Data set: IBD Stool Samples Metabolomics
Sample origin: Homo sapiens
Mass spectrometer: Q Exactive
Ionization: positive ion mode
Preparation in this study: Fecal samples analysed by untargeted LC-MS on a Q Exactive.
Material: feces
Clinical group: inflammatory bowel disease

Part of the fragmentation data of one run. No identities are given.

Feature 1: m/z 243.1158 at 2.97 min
over 25%: 168.0392 / 168.0577 / 170.0547 / 186.0499. up to 25%: 57.0704 / 131.0733 / 141.0284 / 169.0231 / 169.0424 / 169.0610 / 186.0682 / 187.0533 / 187.0716 / 188.0655.

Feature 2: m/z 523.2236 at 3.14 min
over 25%: 180.1022 / 303.1705. up to 25%: 70.0654 / 86.0965 / 120.0812 / 124.0761 / 129.0120 / 141.0122 / 181.1056 / 304.1738 / 398.1382.

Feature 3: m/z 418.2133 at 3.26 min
over 25%: 294.1365. up to 25%: 81.0701 / 86.0966 / 95.0858 / 107.0494 / 111.0445 / 120.0811 / 129.0551 / 133.0652 / 147.0658 / 201.1127 / 235.1235 / 295.1405 / 418.2133.

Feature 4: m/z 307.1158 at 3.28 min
over 25%: 307.1155. up to 25%: 81.0701 / 86.0966 / 93.0700 / 95.0492 / 95.0857 / 120.0811 / 121.1015 / 133.1016 / 145.1014 / 166.0867 / 273.1851 / 289.1049 / 291.1958.

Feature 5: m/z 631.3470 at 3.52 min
over 25%: 327.1681. up to 25%: 147.0658 / 202.0844 / 203.0870 / 328.1715.

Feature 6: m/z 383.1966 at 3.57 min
over 25%: 254.0703 / 258.1128 / 259.1206 / 361.1440. up to 25%: 72.0811 / 133.0653 / 216.1025 / 236.0597 / 238.0750 / 260.1243 / 343.1329 / 362.1481 / 379.1552 / 383.1966.

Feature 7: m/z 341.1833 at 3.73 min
over 25%: 216.0997 / 341.1837. up to 25%: 81.0700 / 86.0965 / 93.0698 / 105.0699 / 121.1015 / 133.0653 / 146.0578 / 147.0655 / 198.0893 / 202.0845 / 217.1028 / 325.1523.

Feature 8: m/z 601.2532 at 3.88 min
over 25%: 313.1524. up to 25%: 91.8894 / 124.0759 / 130.0504 / 146.0581 / 148.0607 / 161.0598 / 180.1024 / 188.0688 / 202.0843 / 275.1236 / 311.0888 / 314.1555 / 325.1526.

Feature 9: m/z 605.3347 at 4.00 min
over 25%: 243.1495 / 303.1704. up to 25%: 86.0967 / 124.0760 / 166.0865 / 180.1023 / 244.1529 / 285.1599 / 287.1388 / 301.1552 / 302.1618 / 302.1762 / 304.1743 / 480.1294.

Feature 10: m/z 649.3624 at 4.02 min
over 25%: 180.1022 / 234.1125. up to 25%: 91.8898 / 166.0865 / 192.1027 / 237.1236 / 266.8709 / 282.9011 / 301.1534 / 303.1704 / 308.0450 / 358.2577 / 359.1960 / 360.1930.

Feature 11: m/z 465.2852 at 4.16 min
over 25%: 166.0865 / 291.1707 / 295.1444. up to 25%: 81.0702 / 90.0550 / 95.0858 / 130.0655 / 167.0901 / 180.1023 / 292.1744 / 296.1480 / 303.1704 / 304.1745 / 465.2841.

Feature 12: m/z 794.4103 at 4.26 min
over 25%: 146.0580 / 202.0844 / 204.0999 / 216.0997 / 313.1525 / 325.1523. up to 25%: 134.0969 / 180.1024 / 203.0880 / 267.1471 / 279.1473 / 314.1559 / 381.1775 / 492.2468.

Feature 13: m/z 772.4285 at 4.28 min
over 25%: 180.1022 / 303.1705 / 357.1811. up to 25%: 124.0760 / 138.0918 / 181.1056 / 301.1549 / 304.1739 / 345.1811 / 358.1866 / 359.1918 / 482.2653 / 483.2684.

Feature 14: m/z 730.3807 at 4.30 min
over 25%: 180.1023 / 303.1706 / 316.1418. up to 25%: 124.0760 / 150.0554 / 181.1055 / 198.1156 / 271.1442 / 303.1340 / 304.1736 / 315.1341 / 317.1454 / 440.2184 / 441.2215.

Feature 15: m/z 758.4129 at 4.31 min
over 25%: 180.1022 / 303.1705 / 343.1655 / 344.1729. up to 25%: 124.0719 / 124.0760 / 166.0867 / 181.1055 / 304.1740 / 331.1651 / 345.1770 / 464.1272 / 468.2495 / 469.2529.

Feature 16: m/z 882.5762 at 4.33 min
over 25%: 357.2791 / 358.2823. up to 25%: 121.1016 / 149.1329 / 175.1487 / 181.1229 / 189.1642 / 195.1383 / 229.1952 / 243.2110 / 321.2577 / 339.2686 / 340.2716 / 392.3163.

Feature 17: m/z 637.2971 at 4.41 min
over 25%: 224.0659 / 335.1343. up to 25%: 180.1025 / 210.0505 / 211.0581 / 212.0659 / 225.0693 / 313.1527 / 314.1564 / 336.1376 / 347.1346 / 348.1367 / 459.7359 / 567.4931.

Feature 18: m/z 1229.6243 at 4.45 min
over 25%: 202.0845 / 224.0660 / 313.1525 / 335.1344. up to 25%: 91.8881 / 146.0581 / 203.0876 / 212.0664 / 225.0693 / 314.1560 / 325.1524 / 336.1379 / 347.1342 / 615.3170.

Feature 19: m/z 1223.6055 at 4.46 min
over 25%: 347.1280 / 365.1396. up to 25%: 193.8910 / 329.1157 / 341.1271 / 348.1317 / 359.1277 / 385.3285 / 488.2160 / 744.8029 / 750.7452 / 787.4205 / 806.1942 / 968.2111.

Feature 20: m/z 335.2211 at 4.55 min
over 25%: 335.2195. up to 25%: 69.0703 / 91.8893 / 95.0856 / 97.0648 / 97.1011 / 101.0599 / 107.0856 / 109.1014 / 147.1167 / 157.8471 / 191.1065 / 206.9481 / 316.2357.

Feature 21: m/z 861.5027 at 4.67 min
over 25%: 80.9481 / 413.2666 / 435.2485 / 436.2518 / 471.2252 / 471.3081. up to 25%: 82.9452 / 373.2751 / 391.2852 / 413.2388 / 414.2701 / 472.2288 / 472.3132 / 473.2232.

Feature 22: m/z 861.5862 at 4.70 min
over 25%: 80.9481 / 413.2666 / 435.2485 / 471.2254 / 471.3085 / 472.3117. up to 25%: 82.9452 / 391.2863 / 414.2696 / 436.2518 / 471.2553 / 472.2288 / 473.2227 / 473.3168.

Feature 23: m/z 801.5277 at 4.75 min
over 25%: 411.2509 / 413.2666. up to 25%: 412.2543 / 412.2816 / 414.2700.

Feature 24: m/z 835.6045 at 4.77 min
over 25%: 412.2531 / 413.2662 / 414.2688 / 445.3302. up to 25%: 91.8907 / 168.8725 / 180.1022 / 249.2615 / 328.2573 / 387.3694 / 411.2519 / 446.3336 / 453.9274 / 701.2210.

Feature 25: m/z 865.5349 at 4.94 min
over 25%: 80.9481. up to 25%: 82.9451 / 357.2796 / 437.2641 / 438.2677 / 473.2411 / 473.3238 / 474.2444 / 474.3270 / 475.2379.

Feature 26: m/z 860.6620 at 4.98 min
over 25%: 397.3103 / 398.3141 / 415.3209. up to 25%: 145.1015 / 147.1171 / 159.1170 / 213.1645 / 227.1797 / 287.2011 / 379.3000 / 399.3167 / 416.3244 / 468.3687 / 469.3709.

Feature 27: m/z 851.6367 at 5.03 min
over 25%: 459.3450 / 460.3471. up to 25%: 55.0526 / 76.0301 / 91.8878 / 91.8903 / 137.0765 / 157.1947 / 387.9272 / 413.2650 / 414.2712 / 415.2782 / 478.7911 / 639.1887.

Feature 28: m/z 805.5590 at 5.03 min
over 25%: 413.2664 / 414.2698 / 415.2822. up to 25%: 91.8888 / 645.2634.

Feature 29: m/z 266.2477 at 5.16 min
over 25%: 266.2480. up to 25%: 57.0704 / 69.0702 / 83.0854 / 90.9767 / 91.8893 / 127.0721 / 133.1017 / 166.0655 / 173.1135 / 183.0923 / 185.8669 / 218.1763 / 231.1386.

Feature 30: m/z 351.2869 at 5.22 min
over 25%: 351.2873. up to 25%: 52.9882 / 55.0547 / 80.9481 / 81.0700 / 89.0598 / 90.9768 / 91.8893 / 95.0856 / 100.8935 / 139.1237 / 320.8185.

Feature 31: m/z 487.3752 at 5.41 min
over 25%: 487.3755. up to 25%: 52.9024 / 74.9305 / 78.0166 / 90.9768 / 170.2182 / 191.0492 / 202.2017 / 217.2315 / 292.7170 / 390.9957.

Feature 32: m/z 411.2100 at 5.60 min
over 25%: 343.2223. up to 25%: 84.0808 / 89.0599 / 133.0861 / 159.1173 / 163.1487 / 179.0526 / 189.1276 / 253.1958 / 270.2975 / 271.2055 / 344.2251 / 357.2785 / 407.2301.

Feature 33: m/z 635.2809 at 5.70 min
over 25%: 224.0659 / 335.1345. up to 25%: 90.9766 / 164.9210 / 169.9072 / 211.0575 / 212.0667 / 336.1380 / 347.1339 / 449.8438 / 462.6634 / 474.1373 / 588.2659 / 595.4378.

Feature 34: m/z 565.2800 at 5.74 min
over 25%: 202.0845 / 313.1525 / 325.1520. up to 25%: 91.8895 / 123.0646 / 142.9390 / 146.0580 / 151.9393 / 188.0682 / 203.0877 / 314.1559 / 326.1543 / 358.9821 / 484.8623.

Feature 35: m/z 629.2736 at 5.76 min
over 25%: 329.1266 / 341.1266. up to 25%: 51.8943 / 110.0356 / 189.7700 / 265.3102 / 327.1100 / 330.1313 / 342.1306 / 343.1247 / 457.4239.

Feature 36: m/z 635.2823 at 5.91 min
over 25%: 224.0659 / 335.1345 / 347.1340. up to 25%: 108.9913 / 138.1629 / 210.0510 / 211.0584 / 212.0662 / 225.0695 / 336.1380.

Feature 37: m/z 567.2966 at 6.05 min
over 25%: 567.2962. up to 25%: 55.0266 / 57.0221 / 88.0805 / 90.9769 / 91.8905 / 93.0704 / 104.9279 / 114.1160 / 148.8999 / 165.0914 / 193.0087 / 239.9224 / 335.9076.

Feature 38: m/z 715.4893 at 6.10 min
over 25%: 343.2223 / 417.2379 / 418.2416. up to 25%: 83.9051 / 94.8646 / 105.0704 / 153.1461 / 191.7682 / 217.1963 / 306.3317 / 331.0780 / 344.2256 / 394.8215 / 419.2440.

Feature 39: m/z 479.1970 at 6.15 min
over 25%: 165.0912 / 343.2224. up to 25%: 81.0701 / 85.0286 / 91.8892 / 95.0858 / 166.0946 / 170.9906 / 205.1226 / 291.8711 / 344.2262 / 345.2379 / 427.3545 / 435.1666.

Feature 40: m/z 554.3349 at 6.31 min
over 25%: 124.9378 / 167.9800 / 185.9907. up to 25%: 80.8873 / 91.8897 / 105.0701 / 142.9485 / 211.9446 / 254.2282 / 394.1123 / 419.2528 / 420.2574 / 484.5107 / 554.3344.

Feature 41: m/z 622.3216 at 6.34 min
over 25%: 124.9378 / 167.9798 / 185.9906 / 554.3357. up to 25%: 56.9579 / 79.0509 / 122.1474 / 125.9364 / 142.9381 / 142.9486 / 191.9746 / 356.8900 / 554.3903 / 555.3367.

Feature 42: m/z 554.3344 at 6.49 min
over 25%: 124.9378 / 167.9800 / 185.9907. up to 25%: 65.9831 / 110.0888 / 142.9484 / 205.9845 / 206.9014 / 228.8266 / 275.7573 / 516.1618 / 531.3279 / 544.8466 / 554.3345.

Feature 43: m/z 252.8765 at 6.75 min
over 25%: 184.8894. up to 25%: 57.0704 / 60.0450 / 87.0443 / 90.9770 / 97.0648 / 97.1017 / 101.8930 / 123.0807 / 132.0660 / 135.1172 / 185.8899 / 216.8448 / 249.7983.

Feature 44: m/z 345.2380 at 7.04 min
over 25%: 345.2380. up to 25%: 82.9451 / 90.9767 / 91.8890 / 95.0857 / 97.0650 / 99.0442 / 101.0600 / 115.8587 / 123.0807 / 141.0911 / 184.8900 / 228.2302 / 271.7885.

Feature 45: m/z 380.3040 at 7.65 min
over 25%: 337.2852. up to 25%: 54.8988 / 70.9246 / 89.0600 / 90.9767 / 179.1996 / 194.9120 / 237.1959 / 265.2276 / 279.2434 / 281.7913 / 338.2888 / 365.2809 / 366.2846.

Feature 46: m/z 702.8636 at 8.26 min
over 25%: 90.9767 / 158.9642 / 226.9516. up to 25%: 83.8655 / 159.9678 / 227.9561 / 249.9293 / 273.8449 / 294.9391 / 362.9048 / 362.9265 / 368.1297 / 403.2439 / 430.3359.

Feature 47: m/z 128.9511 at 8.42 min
over 25%: 87.0042 / 113.9639. up to 25%: 77.9990 / 84.0809 / 86.0065 / 88.9527 / 96.0094 / 98.0136 / 111.9686 / 112.9670.
